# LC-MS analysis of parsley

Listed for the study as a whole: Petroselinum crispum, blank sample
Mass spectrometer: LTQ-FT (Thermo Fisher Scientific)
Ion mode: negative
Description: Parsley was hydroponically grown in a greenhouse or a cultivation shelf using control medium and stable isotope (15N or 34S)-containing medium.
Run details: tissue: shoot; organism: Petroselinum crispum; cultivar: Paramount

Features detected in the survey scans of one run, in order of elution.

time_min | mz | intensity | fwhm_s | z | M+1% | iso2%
12.30 | 245.043 | 2.4e4 | 24 | - | - | -
12.30 | 368.500 | 2.2e4 | 17 | - | - | -
12.33 | 165.040 | 6.9e4 | 12 | - | - | -
12.33 | 537.167 | 6.1e4 | 22 | 1 | 23 | -
12.33 | 528.133 | 4.2e4 | 17 | - | - | -
12.33 | 565.161 | 2.2e4 | 23 | - | - | -
12.36 | 207.051 | 7.3e4 | 21 | - | - | -
12.36 | 207.051 | 6.8e4 | 21 | - | - | -
12.36 | 811.235 | 4.3e4 | 29 | 1 | 35 | -
12.36 | 473.091 | 3.6e4 | 7 | - | - | -
12.36 | 433.120 | 2.6e4 | 17 | - | - | -
12.39 | 379.101 | 5.8e4 | 12 | - | - | -
12.39 | 255.072 | 5.8e4 | 7 | - | - | -
12.39 | 733.261 | 4.3e4 | 10 | - | - | -
12.39 | 525.062 | 4.1e4 | 19 | - | - | -
12.39 | 209.067 | 3.3e4 | 21 | - | - | -
12.39 | 209.066 | 3.2e4 | 17 | - | - | -
12.39 | 785.233 | 2.5e4 | 12 | - | - | -
12.39 | 688.170 | 2.5e4 | 12 | - | - | -
12.41 | 685.099 | 4.3e4 | 12 | - | - | -
12.41 | 731.245 | 4.0e4 | 12 | - | - | -
12.41 | 1032.303 | 3.7e4 | 8 | - | - | -
12.41 | 539.183 | 3.6e4 | 10 | - | - | -
12.41 | 859.257 | 3.1e4 | 14 | - | - | -
12.41 | 237.062 | 2.8e4 | 29 | - | - | -
12.41 | 783.216 | 2.5e4 | 12 | - | - | -
12.41 | 341.109 | 2.4e4 | 16 | - | - | -
12.41 | 611.204 | 2.1e4 | 18 | - | - | -
12.44 | 633.128 | 1.1e5 | 10 | 1 | 20 | -
12.44 | 417.125 | 1.0e5 | 17 | 1 | 16 | -
12.44 | 945.271 | 8.0e4 | 14 | - | - | -
12.44 | 207.051 | 7.2e4 | 12 | - | - | -
12.44 | 581.193 | 6.6e4 | 21 | - | - | -
12.44 | 179.056 | 4.8e4 | 17 | - | - | -
12.44 | 317.109 | 4.2e4 | 19 | - | - | -
12.44 | 690.914 | 3.9e4 | 14 | - | - | -
12.44 | 977.261 | 3.2e4 | 10 | - | - | -
12.44 | 1192.339 | 3.1e4 | 9 | - | - | -
12.47 | 891.283 | 9.3e4 | 10 | 1 | 34 | -
12.47 | 593.157 | 8.3e4 | 12 | 1 | 19 | -
12.47 | 1007.331 | 7.6e4 | 10 | - | - | -
12.47 | 165.041 | 5.9e4 | 17 | - | - | -
12.47 | 1137.300 | 5.6e4 | 9 | 1 | 62 | -
12.47 | 883.270 | 4.2e4 | 10 | - | - | -
12.47 | 552.751 | 3.4e4 | 23 | - | - | -
12.47 | 1154.385 | 3.1e4 | 10 | - | - | -
12.47 | 315.093 | 3.0e4 | 23 | - | - | -
12.47 | 753.171 | 3.0e4 | 10 | - | - | -
12.47 | 789.636 | 2.7e4 | 26 | - | - | -
12.47 | 727.213 | 2.5e4 | 14 | - | - | -
12.47 | 795.181 | 2.2e4 | 9 | - | - | -
12.50 | 1043.308 | 9.0e4 | 11 | 1 | 41 | 29
12.50 | 603.125 | 7.3e4 | 14 | 1 | 21 | -
12.50 | 242.052 | 6.6e4 | 7 | - | - | -
12.50 | 943.255 | 6.6e4 | 12 | 1 | 41 | -
12.50 | 699.219 | 6.2e4 | 14 | - | - | -
12.50 | 1215.390 | 5.1e4 | 9 | 1 | 46 | -
12.50 | 615.154 | 3.8e4 | 9 | - | - | -
12.50 | 679.216 | 3.3e4 | 16 | - | - | -
12.50 | 697.203 | 2.8e4 | 14 | - | - | -
12.50 | 377.085 | 2.2e4 | 16 | - | - | -
12.50 | 881.254 | 2.1e4 | 9 | - | - | -
12.53 | 1173.380 | 6.8e4 | 11 | 1 | 47 | -
12.53 | 771.240 | 6.6e4 | 14 | 1 | 33 | -
12.53 | 508.160 | 4.5e4 | 14 | - | - | -
12.53 | 689.190 | 3.6e4 | 9 | - | - | -
12.53 | 614.152 | 3.4e4 | 5 | - | - | -
12.53 | 1154.290 | 3.3e4 | 9 | 1 | 33 | -
12.53 | 946.274 | 2.9e4 | 16 | - | - | -
12.53 | 1245.403 | 2.1e4 | 9 | - | - | -
12.56 | 244.067 | 8.2e4 | 12 | - | - | -
12.56 | 910.291 | 7.7e4 | 11 | 1 | 31 | -
12.56 | 908.274 | 6.7e4 | 9 | 1 | 44 | -
12.56 | 227.077 | 4.0e4 | 17 | - | - | -
12.56 | 331.088 | 3.1e4 | 15 | - | - | -
12.56 | 873.213 | 2.7e4 | 9 | - | - | -
12.59 | 770.160 | 1.2e5 | 9 | 1 | 24 | -
12.59 | 1171.279 | 5.8e4 | 9 | 1 | 34 | -
12.59 | 812.171 | 4.3e4 | 13 | 1 | 31 | -
12.62 | 272.062 | 8.9e4 | 15 | - | - | -
12.62 | 359.119 | 3.2e4 | 15 | - | - | -
12.62 | 768.060 | 3.0e4 | 16 | - | - | -
12.62 | 610.124 | 2.4e4 | 10 | - | - | -
12.62 | 842.183 | 2.1e4 | 9 | - | - | -
12.65 | 521.172 | 6.2e4 | 19 | 1 | 18 | -
12.65 | 507.072 | 4.2e4 | 14 | - | - | -
12.65 | 740.150 | 2.2e4 | 19 | - | - | -
12.68 | 605.157 | 9.5e4 | 21 | 1 | 20 | -
12.68 | 477.061 | 2.7e4 | 10 | - | - | -
12.68 | 265.992 | 2.7e4 | 16 | - | - | -
12.72 | 449.151 | 4.5e4 | 16 | - | - | -
12.75 | 1250.420 | 1.2e5 | 10 | 1 | 51 | 19
12.75 | 346.099 | 5.8e4 | 10 | 1 | 9 | -
12.79 | 519.157 | 4.4e4 | 10 | - | - | -
12.79 | 606.008 | 4.3e4 | 8 | - | - | -
12.79 | 578.098 | 3.9e4 | 8 | - | - | -
12.79 | 608.108 | 3.5e4 | 18 | - | - | -
12.79 | 447.135 | 3.3e4 | 35 | - | - | -
12.82 | 439.086 | 9.5e4 | 10 | - | - | -
12.82 | 579.178 | 8.8e4 | 8 | 1 | 25 | -
